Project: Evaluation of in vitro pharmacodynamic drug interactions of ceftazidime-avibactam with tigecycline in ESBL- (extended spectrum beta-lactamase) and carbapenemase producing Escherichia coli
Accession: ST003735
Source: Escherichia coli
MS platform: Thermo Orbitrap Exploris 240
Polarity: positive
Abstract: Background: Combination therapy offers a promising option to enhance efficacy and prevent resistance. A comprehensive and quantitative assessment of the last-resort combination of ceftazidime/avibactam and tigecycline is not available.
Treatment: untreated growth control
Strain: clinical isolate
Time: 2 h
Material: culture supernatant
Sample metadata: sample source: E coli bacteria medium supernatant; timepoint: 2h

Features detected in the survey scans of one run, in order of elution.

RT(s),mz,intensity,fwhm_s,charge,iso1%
301,63.541,7.3e5,5,-,-
301,642.348,7.0e5,11,-,-
301,388.198,6.2e5,7,-,-
301,186.112,6.1e5,6,-,-
302,132.122,1.9e6,12,-,-
302,254.149,1.3e6,8,-,-
302,564.339,8.7e5,9,-,-
302,293.160,7.6e5,9,-,-
302,86.100,6.2e5,10,-,-
302,414.234,5.8e5,20,-,-
302,657.291,4.9e5,7,-,-
303,86.098,3.0e6,7,-,-
303,409.184,2.3e6,18,1,28
303,132.082,1.2e6,13,-,-
303,281.099,9.0e5,12,-,-
303,86.086,6.7e5,12,-,-
303,132.117,4.8e5,7,-,-
304,255.158,6.1e6,10,1,9
304,633.360,3.2e6,8,1,30
304,195.113,2.7e6,12,-,-
304,580.333,2.1e6,10,-,-
304,725.339,1.3e6,6,1,30
304,393.211,1.3e6,15,-,-
304,582.295,1.0e6,13,-,-
304,374.147,9.7e5,8,-,-
304,106.050,4.9e5,31,-,-
305,624.382,1.9e6,9,1,38
305,237.134,5.2e5,9,-,-
305,254.152,2.4e6,6,-,-
305,160.108,7.4e5,12,-,-
305,427.255,5.0e5,15,-,-
306,330.202,8.9e5,12,-,-
306,217.137,7.8e5,4,-,-
307,390.169,1.7e6,11,1,23
308,74.060,3.1e6,8,-,-
308,254.171,1.5e6,8,-,-
308,321.155,8.4e5,21,-,-
309,302.207,1.7e6,12,-,-
310,72.081,3.7e6,14,-,-
310,371.240,3.3e6,13,1,21
310,428.250,1.3e6,11,-,-
310,397.255,1.1e6,10,1,25
310,458.228,1.0e6,8,1,30
310,276.159,6.0e5,7,-,-
310,322.176,5.2e5,14,-,-
310,277.085,5.1e5,24,-,-
311,120.065,1.6e6,121,-,-
311,440.250,1.1e6,17,1,29
311,158.117,6.7e5,79,-,-
311,117.102,6.4e5,11,-,-
311,243.116,5.5e5,9,-,-
312,118.086,3.8e6,12,-,-
312,150.058,2.4e6,26,-,-
312,69.070,2.0e6,11,-,-
312,646.391,1.8e6,6,1,46
312,132.065,1.5e6,89,-,-
312,708.428,7.9e5,19,1,42
313,240.145,2.6e6,7,1,13
313,686.422,2.2e6,8,1,51
313,579.299,6.9e5,6,1,28
314,259.144,1.6e6,8,-,-
314,181.097,1.1e6,12,-,-
314,277.168,1.0e6,8,-,-
315,595.326,5.6e6,6,1,30
315,593.365,3.7e6,8,1,32
315,342.146,2.1e6,9,1,14
315,625.337,9.0e5,8,1,31
315,497.271,6.0e5,14,-,-
315,316.186,6.0e5,23,-,-
316,358.119,4.1e6,8,1,15
316,217.137,3.0e6,9,1,12
316,245.132,2.2e6,9,-,-
316,635.375,1.5e6,8,1,32
316,548.311,1.2e6,8,1,31
316,84.081,1.1e6,8,-,-
316,361.216,1.1e6,14,-,-
316,649.391,1.1e6,10,-,-
316,256.097,9.5e5,10,1,26
316,398.168,7.5e5,13,-,-
316,639.319,6.5e5,6,1,33
316,526.306,6.1e5,13,-,-
316,756.427,4.9e5,7,-,-
317,69.070,3.9e6,5,-,-
317,519.221,4.9e5,8,-,-
317,547.327,1.5e6,8,1,25
317,132.082,6.2e5,18,-,-
317,545.311,6.0e5,8,-,-
318,481.265,3.9e6,9,1,28
318,449.216,2.1e6,20,-,-
318,525.302,2.0e6,19,-,-
318,534.295,1.5e6,8,1,29
318,366.202,1.2e6,9,-,-
318,637.358,9.9e5,9,1,29
318,433.242,9.8e5,19,-,-
318,588.359,6.6e5,12,-,-
318,513.281,5.9e5,12,-,-
318,458.206,5.8e5,11,-,-
319,382.245,3.7e6,20,1,21
319,213.123,2.9e6,18,1,13
319,144.102,2.3e6,12,-,-
319,227.139,1.5e6,27,-,-
319,199.144,4.8e5,9,-,-
320,412.184,9.5e5,17,1,23
320,356.218,7.2e5,13,1,29
320,562.290,6.9e5,11,1,41
321,72.081,6.4e6,14,1,6
321,625.391,9.0e5,12,-,-
321,171.149,7.1e5,12,-,-
322,429.270,2.1e6,23,-,-
322,601.391,1.3e6,9,1,37
322,424.207,1.2e6,7,1,27
322,293.113,8.8e5,8,-,-
322,664.402,6.4e5,20,-,-
322,218.151,5.5e5,9,-,-
323,534.349,4.9e6,8,1,31
323,132.105,2.6e6,4,-,-
323,86.098,1.6e6,5,-,-
323,228.164,9.3e5,7,-,-
323,215.146,6.2e5,14,-,-
324,92.110,3.7e6,12,-,-
324,610.307,6.2e5,6,-,-
324,618.323,5.1e5,11,-,-
325,638.423,3.1e6,9,1,43
325,115.086,1.8e6,13,-,-
325,691.423,1.2e6,9,1,40
325,229.167,1.2e6,9,-,-
325,764.428,5.1e5,13,-,-
326,546.349,3.8e6,12,-,-
326,178.086,2.4e6,14,1,15
326,197.128,1.3e6,22,-,-
326,104.070,1.1e6,74,-,-
326,257.161,1.1e6,7,-,-
326,577.337,9.6e5,8,1,25
326,587.375,5.8e5,17,-,-
326,630.389,5.2e5,9,-,-
326,366.213,5.0e5,10,-,-
327,211.144,5.1e6,10,1,12
327,209.103,2.6e6,25,1,17
327,116.082,1.8e6,4,-,-
327,182.092,1.4e6,10,-,-
327,318.214,6.7e5,6,-,-
327,60.596,4.8e5,5,-,-
328,657.378,6.2e6,7,1,30
328,173.128,3.1e6,10,1,7
328,673.352,2.9e6,6,1,35
328,132.105,2.9e6,8,-,-
328,132.122,9.8e5,7,-,-
328,642.417,4.9e5,6,-,-
329,164.070,4.6e6,12,1,8
329,453.211,3.2e6,9,1,20
329,629.386,2.1e6,6,-,-
329,384.158,1.8e6,8,1,17
329,566.321,1.8e6,7,1,26
329,156.042,1.7e6,18,-,-
329,677.407,1.7e6,8,1,27
329,437.237,1.6e6,12,1,20
329,634.344,1.4e6,11,-,-
329,300.191,1.2e6,15,-,-
329,547.353,1.2e6,11,-,-
329,350.147,1.2e6,6,-,-
329,457.263,9.8e5,6,-,-
329,319.199,9.1e5,9,-,-
329,596.376,8.0e5,9,-,-
329,379.205,7.3e5,10,-,-
329,603.370,7.2e5,9,-,-
329,114.091,6.6e5,8,-,-
329,695.396,5.7e5,5,-,-
329,430.274,5.4e5,23,-,-
329,649.412,5.4e5,6,-,-
329,643.382,5.4e5,6,-,-
329,667.369,7.8e5,9,-,-
329,297.155,7.1e5,8,-,-
329,288.191,6.9e5,11,-,-
330,92.110,3.3e6,7,-,-
330,612.359,1.2e6,7,1,34
330,221.092,1.1e6,11,-,-
331,120.081,6.1e6,6,-,-
331,233.161,4.3e6,7,1,7
331,150.058,2.4e6,19,-,-
332,360.213,6.3e6,9,-,-
332,226.147,9.7e5,5,-,-
332,574.344,8.0e5,7,-,-
332,330.202,6.5e5,12,-,-
332,635.347,5.4e5,11,-,-
333,209.128,5.4e6,13,-,-
333,394.197,1.8e6,7,1,20
333,227.152,1.3e6,12,-,-
333,640.402,8.7e5,10,1,40
334,585.360,9.6e5,7,1,21
335,575.321,1.1e6,10,1,25
335,343.234,8.4e5,9,-,-
335,322.176,6.7e5,7,1,23
336,159.076,9.1e5,7,-,-
336,210.132,7.0e5,12,-,-
336,226.162,6.6e5,10,-,-
336,274.187,5.2e5,7,-,-
337,444.213,5.8e6,7,1,27
337,212.139,1.7e6,9,1,10
337,669.359,9.9e5,7,1,46
337,215.132,8.7e5,11,-,-
